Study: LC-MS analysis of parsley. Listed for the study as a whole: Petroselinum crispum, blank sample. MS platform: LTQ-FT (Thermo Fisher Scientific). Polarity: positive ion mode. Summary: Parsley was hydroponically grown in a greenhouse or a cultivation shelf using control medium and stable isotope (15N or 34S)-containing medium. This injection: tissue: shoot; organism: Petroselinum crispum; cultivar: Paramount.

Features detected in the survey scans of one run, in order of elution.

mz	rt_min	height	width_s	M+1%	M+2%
519.2119	57.03	4.9e4	57	-	-
516.9749	57.03	4.9e4	53	-	-
604.2032	57.03	4.7e4	25	36	-
576.1418	57.03	3.6e4	33	36	-
850.0241	57.03	3.5e4	10	-	-
518.4642	57.03	3.3e4	53	-	-
559.1199	57.03	3.2e4	11	71	-
1396.8554	57.03	2.8e4	19	-	-
581.5987	57.06	6.7e4	16	-	-
526.2103	57.06	6.4e4	16	-	-
650.0191	57.06	6.3e4	11	-	-
607.1302	57.06	6.0e4	25	-	-
771.1782	57.06	6.0e4	14	-	-
486.3275	57.06	5.5e4	7	-	-
736.6867	57.06	5.1e4	46	-	-
480.4540	57.06	4.6e4	16	-	-
581.1270	57.06	4.5e4	37	40	-
413.1010	57.06	4.5e4	33	-	-
552.5209	57.06	3.9e4	13	-	-
442.0194	57.06	3.1e4	14	-	-
1155.2402	57.06	3.0e4	31	-	-
1139.2667	57.09	2.9e4	29	58	-
183.0864	57.09	2.9e4	24	-	-
486.3277	57.15	6.3e4	12	24	-
578.1190	57.15	3.0e4	22	45	-
865.1741	57.15	2.9e4	22	88	-
736.6625	57.18	2.8e4	6	-	-
1192.3535	57.22	2.9e4	18	68	-
721.1978	57.29	6.6e4	20	43	-
453.1393	57.29	5.4e4	34	-	-
621.2841	57.35	7.6e4	12	29	-
680.3213	57.42	4.1e4	12	34	-
751.2083	57.45	3.3e4	16	42	-
530.3534	57.52	6.0e4	19	25	-
801.2237	57.52	3.2e4	12	39	-
1191.2826	57.59	7.0e4	19	59	21
803.2174	57.70	6.8e4	22	47	12
574.3796	57.81	6.6e4	17	24	4
733.1971	57.81	4.4e4	15	31	-
857.2492	57.85	5.4e4	19	47	16
745.0935	57.92	3.5e4	11	40	-
648.2946	57.92	3.1e4	15	30	-
835.2654	57.99	6.5e4	17	48	11
618.4055	58.06	6.0e4	15	33	-
601.2655	58.13	9.3e4	17	32	6
819.2702	58.27	5.3e4	17	38	10
650.4317	58.31	4.1e4	17	29	-
662.4318	58.31	3.7e4	17	35	-
468.2375	58.41	6.6e4	10	43	-
492.2411	58.45	1.3e5	14	24	5
309.0967	58.48	1.1e5	21	18	-
473.1440	58.48	4.1e4	21	23	-
962.3075	58.48	3.2e4	14	42	12
694.4581	58.51	4.0e4	16	33	-
420.2227	58.55	5.3e4	18	20	-
801.2234	58.55	2.9e4	16	39	-
663.3025	58.58	6.6e4	14	35	6
738.4848	58.68	3.4e4	19	36	-
859.2649	58.76	4.5e4	15	44	11
831.2334	58.76	3.3e4	15	42	-
782.5106	58.79	3.1e4	15	43	-
400.2721	58.83	3.4e4	17	38	-
676.2892	58.94	1.0e5	15	33	7
422.2852	58.97	3.7e4	13	39	-
444.2983	59.08	4.1e4	17	57	-
617.1861	59.15	8.2e4	22	29	6
453.1389	59.15	5.1e4	24	22	-
471.1495	59.15	4.1e4	20	26	-
466.3115	59.19	4.6e4	15	41	-
952.3599	59.19	4.4e4	15	52	17
781.1972	59.19	4.2e4	15	47	16
494.1655	59.19	2.8e4	20	23	-
735.2124	59.37	1.3e5	20	-	-
488.3245	59.37	3.4e4	18	42	-
765.2231	59.52	4.4e4	18	43	-
983.3174	59.70	9.9e4	15	45	19
648.2946	59.74	4.2e4	15	29	-
1134.3076	59.78	3.3e4	102	62	-
395.0971	59.85	6.9e4	28	19	-
309.1331	59.99	7.0e4	24	18	-
703.1866	60.43	2.9e4	70	44	-
645.2913	60.54	1.2e5	16	36	7
662.3100	60.62	4.2e4	16	45	6
1117.2824	60.77	3.0e4	95	69	-
745.0929	61.25	1.0e5	12	32	-
750.0716	61.25	4.0e4	12	38	-
935.3527	61.45	3.3e4	18	46	17
750.0718	61.67	8.6e4	13	35	8
828.4216	61.82	3.5e4	16	43	-
244.1907	62.70	5.4e4	19	13	-
1327.0445	63.23	2.9e4	77	-	-
1034.5097	63.35	6.6e4	24	52	20
271.0600	63.39	3.9e4	24	19	-
1326.7107	63.44	2.8e4	88	59	-
797.2643	63.99	6.8e4	23	40	13
912.4519	64.11	2.8e4	15	43	12
1004.4986	64.25	9.2e4	32	49	14
705.1811	64.29	3.9e4	22	44	10
651.1549	65.44	1.3e5	9	30	5
666.3689	65.48	1.1e5	15	31	6
649.3424	65.52	5.8e4	15	33	7
927.4508	66.04	3.0e4	16	47	12
318.3000	66.30	7.2e4	13	17	-
1016.4988	66.45	4.7e4	29	54	13
928.4827	67.09	3.0e4	14	42	13
634.3153	67.62	4.9e4	16	31	5
988.5040	67.70	8.2e4	21	50	12
666.3906	68.08	3.3e4	18	30	-
622.3644	68.12	4.5e4	18	22	8
490.2858	68.15	9.6e4	19	17	5
534.3120	68.15	3.9e4	19	22	-
578.3383	68.15	3.7e4	19	20	7
651.1548	68.19	1.3e5	11	27	6
446.2597	68.19	8.7e4	19	19	4
402.2335	68.39	4.2e4	22	19	6
1002.0358	68.68	3.9e4	25	23	-
1335.0433	68.73	2.8e4	25	199	-
583.2549	68.85	3.2e4	17	34	-
954.4994	69.32	4.3e4	16	56	14
634.3152	69.99	5.5e4	16	42	7
228.1958	70.11	3.2e4	12	-	-
1092.0649	70.15	3.8e4	23	104	-
1092.8173	70.15	2.8e4	19	10	-
1092.3153	70.23	5.0e4	23	-	-
228.1957	70.45	9.9e4	31	15	-
954.4991	70.56	3.5e4	17	53	13
648.3305	70.67	1.4e5	17	37	8
583.2545	71.33	6.3e4	16	31	6
247.0599	71.39	2.8e4	8	-	-
433.0914	71.97	2.8e4	22	-	-
659.3630	72.04	8.6e4	18	32	7
353.2682	72.04	5.2e4	16	18	-
497.3103	72.04	5.0e4	16	30	-
515.3209	72.04	3.5e4	16	27	-
425.1358	72.87	4.2e4	31	27	10
811.3081	72.91	1.2e5	23	48	9
209.0808	72.94	3.2e4	25	15	-
615.4039	73.08	6.4e4	22	49	13
249.2060	73.08	5.6e4	30	15	-
266.2325	73.14	8.1e4	36	13	-
325.2370	73.24	1.0e5	12	19	-
990.5984	73.24	4.0e4	16	54	20
491.3000	73.24	3.7e4	18	35	-
487.2898	73.27	1.2e5	18	27	-
509.2716	73.37	3.6e4	20	32	-
525.2458	73.41	3.2e4	22	-	-
694.4001	73.44	6.4e4	17	42	-
613.9070	73.44	4.2e4	10	-	-
480.4526	73.44	3.2e4	10	-	-
526.2024	73.47	7.0e4	19	-	-
581.5905	73.47	7.0e4	19	-	-
650.0086	73.47	6.1e4	21	-	-
736.6791	73.47	4.9e4	17	-	-
480.4461	73.47	4.9e4	23	-	-
613.8993	73.47	4.6e4	23	-	-
516.9743	73.47	4.1e4	29	-	-
690.6323	73.47	4.1e4	19	-	-
552.5099	73.47	3.7e4	21	-	-
677.3735	73.47	3.6e4	17	-	-
748.6442	73.47	3.5e4	27	-	-
561.1965	73.47	3.4e4	29	-	-
850.0104	73.47	3.2e4	21	-	-
442.0130	73.47	3.1e4	23	-	-
847.0676	73.47	2.9e4	27	-	-
409.2720	73.47	2.7e4	23	-	-
581.6007	73.50	4.4e4	15	-	-
581.6092	73.50	4.4e4	17	-	-
526.2173	73.50	4.1e4	19	-	-
650.0206	73.50	4.1e4	27	-	-
747.0899	73.50	3.7e4	25	-	-
613.9135	73.50	3.5e4	25	-	-
736.6931	73.50	3.3e4	17	-	-
480.4584	73.50	2.9e4	19	-	-
964.8264	73.54	6.5e4	25	-	-
843.0980	73.54	6.1e4	27	-	-
967.4203	73.54	5.6e4	25	-	-
562.9524	73.54	5.4e4	27	-	-
750.2050	73.54	4.8e4	29	-	-
1120.6142	73.54	4.7e4	25	-	-
519.2121	73.54	4.6e4	25	33	-
560.3226	73.54	4.3e4	25	-	-
1124.1154	73.54	4.3e4	25	-	-
526.1775	73.54	4.0e4	15	-	-
562.0730	73.54	3.8e4	25	-	-
1127.6378	73.54	3.8e4	25	-	-
1122.3621	73.54	3.6e4	23	-	-
526.1690	73.54	3.5e4	15	-	-
677.0221	73.54	3.5e4	27	-	-
613.8687	73.54	3.0e4	13	-	-
563.8346	73.54	2.9e4	29	-	-
1125.8737	73.54	2.8e4	29	-	-
846.0716	73.54	2.8e4	27	-	-
483.0723	73.54	2.7e4	25	-	-
505.1538	73.56	7.0e4	19	41	-
962.2462	73.56	5.8e4	25	-	-
517.7180	73.56	5.6e4	25	-	-
959.6797	73.56	4.6e4	29	-	-
614.7405	73.56	4.5e4	29	-	-
612.6471	73.56	4.2e4	27	-	-
481.1346	73.56	3.5e4	25	-	-
673.2220	73.56	3.2e4	29	-	-
518.8378	73.56	3.1e4	27	-	-
675.7506	73.56	3.1e4	29	-	-
518.4641	73.56	2.8e4	23	-	-
581.5727	73.60	5.1e4	19	-	-
526.1863	73.60	4.2e4	25	-	-
613.8801	73.60	3.5e4	15	-	-
736.6447	73.60	3.4e4	15	-	-
581.5831	73.63	5.1e4	13	-	-
526.1954	73.63	4.8e4	13	-	-
1104.9761	73.63	3.3e4	11	-	-
812.4846	73.66	3.6e4	17	-	-
613.8917	73.66	3.5e4	17	-	-
480.4399	73.66	3.2e4	11	-	-
581.5978	73.69	5.4e4	10	-	-
526.2099	73.69	4.6e4	33	-	-
476.2767	73.69	3.9e4	17	-	-
480.4536	73.69	3.4e4	14	-	-
266.2325	73.75	3.0e4	107	-	-
511.2587	73.75	2.8e4	20	39	-
768.4585	73.85	9.2e4	18	41	9
277.1796	74.12	4.7e4	21	18	-
504.3164	74.44	6.3e4	21	22	-
645.3691	74.44	3.3e4	18	31	-
601.3434	74.71	4.0e4	19	24	-
476.2768	74.88	1.1e5	19	23	2
557.3169	75.06	4.6e4	21	25	10
518.3239	75.34	6.1e4	21	25	5
549.3247	75.37	2.9e4	11	-	-
513.2908	75.41	5.4e4	19	22	-
651.1551	75.57	1.2e5	7	20	-
334.1283	75.60	4.2e4	21	30	-
603.1859	75.60	3.8e4	19	-	-
480.4369	75.64	3.0e4	28	-	-
526.1898	75.67	4.1e4	30	-	-
735.1904	75.72	7.7e4	19	93	-
581.5921	75.72	5.4e4	15	-	-
843.0980	75.72	5.4e4	30	-	-
526.2043	75.72	5.4e4	11	-	-
962.2468	75.72	5.2e4	28	-	-
750.2047	75.72	5.2e4	28	-	-
562.9523	75.72	5.1e4	30	-	-
517.7183	75.72	4.9e4	28	-	-
964.8266	75.72	4.8e4	32	-	-
614.7401	75.72	4.7e4	28	-	-
516.9746	75.72	4.5e4	28	-	-
650.0133	75.72	4.4e4	30	-	-
519.2121	75.72	4.1e4	24	30	-
613.9020	75.72	4.1e4	22	-	-
967.4201	75.72	4.1e4	32	-	-
328.1177	75.72	4.0e4	21	-	-
748.6444	75.72	4.0e4	28	-	-
1120.6151	75.72	4.0e4	26	-	-
612.6472	75.72	3.9e4	28	-	-
561.1967	75.72	3.8e4	28	-	-
480.4485	75.72	3.8e4	15	-	-
560.3228	75.72	3.8e4	28	-	-
959.6806	75.72	3.6e4	32	-	-
747.0902	75.72	3.6e4	28	-	-
562.0731	75.72	3.4e4	28	-	-
673.2223	75.72	3.4e4	24	-	-
1124.1149	75.72	3.3e4	32	-	-
878.2314	75.72	3.2e4	11	77	-
677.0218	75.72	3.2e4	30	-	-
675.7504	75.72	3.1e4	30	-	-
481.1347	75.72	3.0e4	32	-	-
1122.3623	75.72	3.0e4	24	-	-
845.0778	75.72	2.9e4	26	-	-
581.6039	75.72	2.9e4	17	-	-
442.0134	75.72	2.8e4	7	-	-
599.6366	75.72	2.8e4	18	-	-
183.0863	75.72	2.8e4	41	-	-
600.1348	75.76	8.7e4	22	84	-
477.6060	75.76	5.6e4	22	68	-
736.6593	75.76	3.4e4	19	-	-
518.8377	75.76	3.3e4	26	-	-
504.2916	75.76	2.9e4	22	-	-
1104.9701	75.76	2.9e4	19	-	-
660.3951	75.79	6.3e4	49	-	-
525.2310	75.79	5.8e4	17	27	17
592.1488	75.79	5.3e4	22	74	-
509.2570	75.79	5.3e4	13	-	-
581.5768	75.79	4.4e4	32	-	-
480.4315	75.79	3.0e4	28	-	-
469.2645	75.82	5.7e4	22	28	-
649.9955	75.82	4.2e4	30	-	-
613.8843	75.82	3.5e4	28	-	-
304.1179	75.82	3.1e4	22	-	-
581.5517	75.85	4.6e4	13	-	-
505.2995	75.85	4.6e4	15	-	-
526.1698	75.85	4.0e4	10	-	-
649.9679	75.85	3.7e4	10	-	-
220.1686	75.85	3.6e4	13	-	-
613.8607	75.85	3.0e4	10	-	-
1127.6374	75.85	3.0e4	30	-	-
690.5879	75.85	2.8e4	10	-	-
535.1960	75.88	1.2e5	17	31	-
517.1854	75.88	3.9e4	19	-	-
220.1694	75.91	7.6e4	11	23	-
581.5656	75.91	3.8e4	34	-	-
649.9824	75.91	3.5e4	34	-	-
478.1080	75.91	2.9e4	10	-	-
613.8737	75.91	2.8e4	34	-	-
526.1920	75.95	3.2e4	10	-	-
220.1695	75.98	8.2e4	12	21	-
607.3474	76.14	3.3e4	55	-	-
425.2383	76.24	5.8e4	19	18	-
461.2741	76.24	3.7e4	21	-	-
679.3893	76.30	8.7e4	17	28	8
696.4159	76.37	1.3e5	19	36	8
661.3791	76.37	2.9e4	17	33	-
221.1729	76.46	1.0e5	6	5	-
526.1974	76.46	2.9e4	27	-	-
581.6057	76.59	3.6e4	10	-	-
650.0302	76.59	3.6e4	16	-	-
581.5807	76.62	3.1e4	31	-	-
261.1959	76.62	2.8e4	19	23	-
581.5930	76.69	2.8e4	29	-	-
381.2120	76.75	4.0e4	19	14	-
399.2225	76.75	2.8e4	17	-	-
220.1696	77.15	3.1e4	12	10	-
186.1850	77.18	3.5e4	24	14	-
186.1852	77.22	3.0e4	20	17	-
355.1963	77.26	3.5e4	11	16	-
489.2843	77.30	5.4e4	31	-	-
372.2229	77.34	8.2e4	23	14	6
599.4092	77.41	8.7e4	18	44	9
1102.3182	77.41	6.2e4	18	-	-
1103.3207	77.45	1.2e5	21	9	-
183.0863	77.60	2.8e4	29	-	-
209.1170	77.79	3.9e4	8	-	-
273.1960	77.89	1.0e5	20	19	-
696.4158	77.89	3.3e4	16	28	-
506.3318	77.92	8.2e4	16	26	-
210.1204	77.92	3.2e4	8	-	-
183.0859	77.92	3.0e4	46	-	-
471.2948	77.95	3.9e4	19	23	-
489.3054	77.98	3.3e4	17	24	-
581.5837	78.08	4.3e4	15	-	-
526.1958	78.08	4.1e4	15	-	-
650.0007	78.08	3.9e4	12	-	-
613.8924	78.08	2.9e4	19	-	-
650.0159	78.14	4.7e4	17	-	-
613.9049	78.14	3.5e4	11	-	-
210.1202	78.17	1.1e5	8	6	-
526.2026	78.17	3.3e4	13	-	-
552.5155	78.17	2.8e4	9	-	-
843.0979	78.21	5.0e4	36	-	-
964.8265	78.21	4.9e4	34	-	-
526.2171	78.21	4.4e4	25	-	-
562.9523	78.21	4.4e4	30	-	-
962.2465	78.21	4.2e4	38	-	-
967.4199	78.21	4.0e4	34	-	-
517.7181	78.21	4.0e4	34	-	-
614.7402	78.21	3.8e4	36	-	-
750.2052	78.21	3.8e4	34	-	-
1381.2497	78.21	3.5e4	40	-	-
519.2121	78.21	3.4e4	34	33	-
516.9744	78.21	3.4e4	34	-	-
959.6803	78.21	3.2e4	36	-	-
612.6472	78.21	3.1e4	38	-	-
1120.6145	78.21	2.9e4	40	-	-
1124.1150	78.21	2.9e4	38	-	-
677.0218	78.21	2.9e4	34	-	-
560.3227	78.21	2.8e4	38	-	-
747.0900	78.21	2.8e4	38	-	-
561.1966	78.21	2.8e4	38	-	-
581.5941	78.24	5.3e4	11	-	-
526.2117	78.24	4.8e4	34	-	-
480.4516	78.24	3.2e4	15	-	-
690.6503	78.24	3.1e4	48	-	-
251.1470	78.33	6.2e4	19	-	-
581.6034	78.33	5.0e4	36	-	-
650.0258	78.33	4.3e4	30	-	-
480.4596	78.33	3.4e4	13	-	-
613.9145	78.33	3.3e4	42	-	-
552.5243	78.33	2.9e4	42	-	-
1105.0202	78.33	2.8e4	42	-	-
740.4214	78.75	3.0e4	20	26	-
734.4626	78.79	4.3e4	15	49	12
397.1775	78.79	3.0e4	20	24	-
739.4179	78.86	6.8e4	19	-	-
381.2035	78.86	6.4e4	22	20	-
357.2059	78.86	5.1e4	24	27	23
209.1173	78.86	3.8e4	26	-	-
374.3626	79.12	2.9e4	17	24	-
637.3794	79.44	7.8e4	19	36	7
493.3369	79.44	3.8e4	19	28	-
331.2842	79.44	3.4e4	21	23	-
475.3264	79.44	2.8e4	19	27	-
1132.6761	79.51	3.6e4	15	56	20
955.5789	79.62	3.0e4	17	49	19
183.0860	79.69	2.8e4	94	-	-
235.1885	80.32	3.3e4	8	-	-
467.3629	80.50	1.0e5	18	33	7
583.4141	80.79	1.1e5	16	46	9
497.3106	81.08	1.4e5	21	27	3
353.2684	81.08	9.5e4	19	21	-
515.3212	81.08	5.7e4	21	27	-
327.2317	81.18	4.7e4	19	21	-
